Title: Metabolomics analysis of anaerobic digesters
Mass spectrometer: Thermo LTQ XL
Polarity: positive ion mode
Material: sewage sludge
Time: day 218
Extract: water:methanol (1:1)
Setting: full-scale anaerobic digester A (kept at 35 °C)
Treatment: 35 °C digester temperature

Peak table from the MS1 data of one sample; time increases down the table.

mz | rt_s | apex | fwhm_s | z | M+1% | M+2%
498.363 | 409 | 1.1e4 | 12 | 2 | 74 | -
170.128 | 409 | 8.5e3 | 20 | - | - | -
316.320 | 409 | 8.3e3 | 30 | - | - | -
165.109 | 410 | 4.2e4 | 15 | - | - | -
518.316 | 410 | 1.5e4 | 16 | - | - | -
96.921 | 410 | 1.0e4 | 22 | - | - | -
564.357 | 411 | 4.7e4 | 17 | - | - | -
302.305 | 411 | 4.5e4 | 32 | - | - | -
176.139 | 411 | 2.5e4 | 13 | - | - | -
320.294 | 411 | 1.5e4 | 8 | - | - | -
111.066 | 411 | 1.4e4 | 28 | - | - | -
153.090 | 411 | 1.1e4 | 8 | - | - | -
256.299 | 411 | 8.3e3 | 7 | - | - | -
225.134 | 411 | 7.7e3 | 12 | - | - | -
60.044 | 411 | 3.2e5 | 4 | - | - | -
287.116 | 411 | 5.6e4 | 6 | - | - | -
372.347 | 411 | 3.5e4 | 27 | 1 | 28 | -
585.287 | 411 | 1.9e4 | 10 | - | - | -
262.201 | 411 | 1.6e4 | 18 | - | - | -
325.227 | 411 | 1.5e4 | 8 | - | - | -
370.331 | 411 | 1.4e4 | 22 | - | - | -
117.113 | 411 | 1.2e4 | 18 | - | - | -
393.247 | 411 | 8.2e3 | 12 | - | - | -
228.268 | 412 | 2.6e4 | 9 | - | - | -
526.430 | 412 | 9.9e3 | 29 | - | - | -
146.094 | 412 | 9.3e3 | 20 | - | - | -
120.966 | 413 | 1.2e4 | 15 | - | - | -
630.441 | 413 | 1.0e4 | 13 | - | - | -
565.361 | 413 | 9.4e3 | 26 | - | - | -
503.376 | 414 | 1.0e4 | 16 | - | - | -
218.211 | 415 | 7.4e4 | 14 | 1 | 11 | -
214.252 | 415 | 2.5e4 | 13 | - | - | -
286.108 | 415 | 1.4e4 | 16 | - | - | -
96.921 | 415 | 1.1e4 | 12 | - | - | -
278.211 | 415 | 1.1e4 | 14 | - | - | -
178.125 | 416 | 8.1e3 | 11 | - | - | -
264.195 | 416 | 7.9e3 | 7 | - | - | -
79.989 | 417 | 3.4e5 | 14 | - | - | -
118.086 | 417 | 4.8e4 | 51 | - | - | -
247.209 | 417 | 2.0e4 | 22 | - | - | -
572.399 | 417 | 1.5e4 | 9 | - | - | -
580.352 | 417 | 1.2e4 | 3 | - | - | -
105.042 | 417 | 8.8e3 | 12 | - | - | -
165.109 | 418 | 5.8e4 | 8 | - | - | -
288.117 | 418 | 8.8e3 | 22 | - | - | -
246.206 | 420 | 1.5e5 | 25 | - | - | -
200.237 | 420 | 4.6e4 | 10 | 1 | 19 | -
514.357 | 420 | 1.4e4 | 8 | - | - | -
562.342 | 420 | 1.1e4 | 14 | - | - | -
260.258 | 420 | 1.1e4 | 8 | - | - | -
274.266 | 420 | 1.2e4 | 6 | - | - | -
411.322 | 420 | 9.5e3 | 7 | - | - | -
186.221 | 421 | 1.0e5 | 7 | 1 | 10 | -
88.075 | 421 | 7.4e4 | 26 | - | - | -
59.059 | 422 | 1.5e4 | 30 | - | - | -
316.196 | 422 | 1.2e4 | 23 | - | - | -
258.279 | 423 | 2.2e4 | 25 | - | - | -
580.352 | 423 | 1.4e4 | 4 | - | - | -
391.284 | 424 | 8.6e3 | 30 | - | - | -
334.295 | 425 | 6.8e4 | 7 | 1 | 20 | -
547.402 | 425 | 8.7e3 | 12 | - | - | -
286.118 | 426 | 1.9e4 | 11 | - | - | -
267.171 | 426 | 1.1e4 | 20 | - | - | -
456.315 | 426 | 1.0e4 | 11 | - | - | -
455.346 | 426 | 1.0e4 | 8 | - | - | -
302.268 | 426 | 9.4e3 | 4 | - | - | -
360.736 | 427 | 1.3e4 | 11 | - | - | -
165.109 | 428 | 6.1e4 | 4 | - | - | -
288.253 | 429 | 1.1e5 | 20 | - | - | -
608.384 | 429 | 3.4e4 | 15 | 1 | 33 | -
629.313 | 429 | 1.6e4 | 13 | - | - | -
337.125 | 429 | 1.1e4 | 30 | - | - | -
191.129 | 429 | 1.0e4 | 4 | - | - | -
130.158 | 430 | 3.4e5 | 13 | - | - | -
720.469 | 430 | 9.0e3 | 12 | - | - | -
262.200 | 430 | 8.2e3 | 4 | - | - | -
79.989 | 431 | 2.8e5 | 7 | - | - | -
286.273 | 431 | 1.5e4 | 7 | - | - | -
398.002 | 431 | 1.2e4 | 29 | - | - | -
398.274 | 431 | 9.2e3 | 15 | - | - | -
376.225 | 431 | 7.7e3 | 14 | - | - | -
88.075 | 432 | 6.6e4 | 16 | - | - | -
303.141 | 432 | 1.2e4 | 12 | - | - | -
83.060 | 432 | 1.2e4 | 17 | - | - | -
286.106 | 432 | 9.7e3 | 13 | - | - | -
199.180 | 432 | 9.1e3 | 7 | - | - | -
207.159 | 432 | 8.8e3 | 5 | - | - | -
202.216 | 432 | 8.5e3 | 9 | - | - | -
165.109 | 433 | 6.4e4 | 8 | - | - | -
319.115 | 433 | 4.4e4 | 27 | - | - | -
403.229 | 433 | 1.4e4 | 18 | - | - | -
580.351 | 433 | 8.6e3 | 5 | - | - | -
95.060 | 433 | 8.1e3 | 16 | - | - | -
64.015 | 434 | 1.9e5 | 14 | - | - | -
298.185 | 434 | 4.8e4 | 25 | - | - | -
81.987 | 434 | 1.9e4 | 5 | - | - | -
279.158 | 434 | 1.7e4 | 9 | - | - | -
739.570 | 434 | 1.6e4 | 31 | - | - | -
131.162 | 434 | 1.6e4 | 18 | - | - | -
289.256 | 434 | 1.6e4 | 19 | - | - | -
359.220 | 434 | 1.4e4 | 9 | - | - | -
503.376 | 434 | 1.2e4 | 11 | - | - | -
297.126 | 434 | 9.1e3 | 13 | - | - | -
382.028 | 434 | 8.4e3 | 7 | - | - | -
286.120 | 435 | 1.1e4 | 9 | - | - | -
392.221 | 435 | 8.8e3 | 8 | - | - | -
287.116 | 436 | 7.8e4 | 24 | - | - | -
268.099 | 436 | 1.9e4 | 5 | - | - | -
104.992 | 436 | 1.1e4 | 19 | - | - | -
624.379 | 436 | 1.1e4 | 14 | - | - | -
164.103 | 436 | 9.8e3 | 8 | - | - | -
166.113 | 436 | 8.0e3 | 13 | - | - | -
274.237 | 437 | 1.4e4 | 32 | - | - | -
345.188 | 437 | 2.1e4 | 17 | - | - | -
321.152 | 437 | 1.6e4 | 27 | - | - | -
279.170 | 438 | 6.4e4 | 14 | 1 | 20 | -
652.410 | 438 | 2.6e4 | 16 | 1 | 36 | -
673.340 | 438 | 1.6e4 | 20 | - | - | -
287.146 | 438 | 1.4e4 | 12 | - | - | -
438.378 | 438 | 1.1e4 | 8 | - | - | -
718.470 | 439 | 1.4e5 | 26 | - | - | -
329.149 | 439 | 1.1e4 | 5 | - | - | -
146.093 | 439 | 1.0e4 | 18 | - | - | -
199.180 | 439 | 9.1e3 | 4 | - | - | -
475.324 | 439 | 8.4e3 | 7 | - | - | -
105.042 | 440 | 8.9e3 | 11 | - | - | -
340.259 | 441 | 1.3e5 | 11 | 2 | 37 | -
287.116 | 441 | 7.2e4 | 5 | - | - | -
66.150 | 441 | 1.1e4 | 54 | - | - | -
299.188 | 441 | 8.1e3 | 13 | - | - | -
698.484 | 442 | 3.0e4 | 9 | 2 | 65 | -
306.263 | 442 | 1.6e4 | 31 | - | - | -
459.350 | 442 | 1.2e4 | 20 | - | - | -
265.154 | 443 | 3.1e4 | 12 | - | - | -
260.221 | 443 | 1.3e4 | 16 | - | - | -
399.357 | 444 | 2.3e4 | 9 | - | - | -
361.730 | 444 | 2.0e4 | 24 | - | - | -
158.996 | 444 | 1.3e4 | 6 | - | - | -
526.430 | 444 | 9.9e3 | 13 | - | - | -
567.328 | 444 | 9.7e3 | 22 | - | - | -
780.452 | 444 | 9.5e3 | 12 | - | - | -
459.316 | 444 | 9.3e3 | 5 | - | - | -
737.564 | 445 | 1.4e5 | 45 | 1 | 43 | -
165.109 | 445 | 5.7e4 | 8 | - | - | -
719.475 | 445 | 3.1e4 | 12 | - | - | -
96.921 | 445 | 1.4e4 | 9 | - | - | -
269.079 | 445 | 1.0e4 | 4 | - | - | -
81.044 | 445 | 9.2e3 | 17 | - | - | -
194.738 | 445 | 9.4e3 | 54 | - | - | -
753.435 | 446 | 4.7e4 | 27 | - | - | -
378.238 | 446 | 1.7e4 | 12 | - | - | -
358.270 | 447 | 2.1e4 | 23 | - | - | -
197.164 | 447 | 9.9e3 | 13 | - | - | -
165.109 | 448 | 5.5e4 | 4 | - | - | -
112.895 | 448 | 1.8e4 | 24 | - | - | -
755.430 | 448 | 1.4e4 | 28 | - | - | -
401.263 | 448 | 8.2e3 | 6 | - | - | -
719.462 | 449 | 2.1e4 | 26 | - | - | -
438.378 | 450 | 1.1e4 | 25 | - | - | -
361.229 | 451 | 3.7e4 | 19 | - | - | -
359.243 | 451 | 2.0e4 | 17 | - | - | -
280.173 | 451 | 1.5e4 | 11 | - | - | -
288.117 | 451 | 1.3e4 | 30 | - | - | -
123.091 | 452 | 3.8e5 | 10 | - | - | -
696.437 | 452 | 2.0e4 | 12 | 1 | 41 | -
754.440 | 452 | 1.9e4 | 21 | - | - | -
164.116 | 452 | 1.4e4 | 10 | - | - | -
199.180 | 452 | 1.4e4 | 18 | - | - | -
717.366 | 452 | 1.1e4 | 12 | - | - | -
479.275 | 452 | 1.7e4 | 50 | 1 | 47 | -
378.321 | 452 | 1.5e4 | 12 | - | - | -
343.295 | 452 | 1.0e4 | 8 | - | - | -
81.987 | 453 | 1.9e4 | 12 | - | - | -
118.086 | 453 | 1.6e4 | 6 | - | - | -
331.172 | 453 | 1.3e4 | 17 | - | - | -
164.103 | 453 | 1.2e4 | 12 | - | - | -
318.181 | 453 | 1.1e4 | 15 | - | - | -
503.376 | 454 | 1.0e4 | 38 | - | - | -
289.114 | 454 | 9.3e3 | 8 | - | - | -
165.109 | 455 | 9.7e4 | 9 | - | - | -
155.154 | 455 | 2.9e4 | 12 | - | - | -
112.895 | 455 | 1.6e4 | 23 | - | - | -
289.096 | 455 | 1.5e4 | 5 | - | - | -
81.044 | 455 | 1.0e4 | 16 | - | - | -
286.118 | 456 | 2.5e4 | 11 | - | - | -
69.044 | 456 | 1.1e4 | 27 | - | - | -
246.206 | 457 | 1.4e5 | 35 | - | - | -
326.066 | 457 | 1.3e4 | 40 | - | - | -
105.042 | 457 | 1.2e4 | 12 | - | - | -
391.284 | 458 | 9.9e3 | 15 | - | - | -
330.336 | 459 | 1.2e4 | 34 | - | - | -
164.102 | 459 | 1.0e4 | 7 | - | - | -
482.404 | 459 | 9.3e3 | 18 | - | - | -
325.072 | 460 | 1.4e4 | 26 | - | - | -
262.201 | 460 | 1.3e4 | 26 | - | - | -
356.352 | 460 | 9.7e3 | 29 | - | - | -
165.109 | 461 | 9.6e4 | 4 | 1 | 8 | -
161.107 | 461 | 4.0e4 | 5 | - | - | -
144.080 | 461 | 2.2e4 | 7 | - | - | -
740.464 | 461 | 1.4e4 | 12 | - | - | -
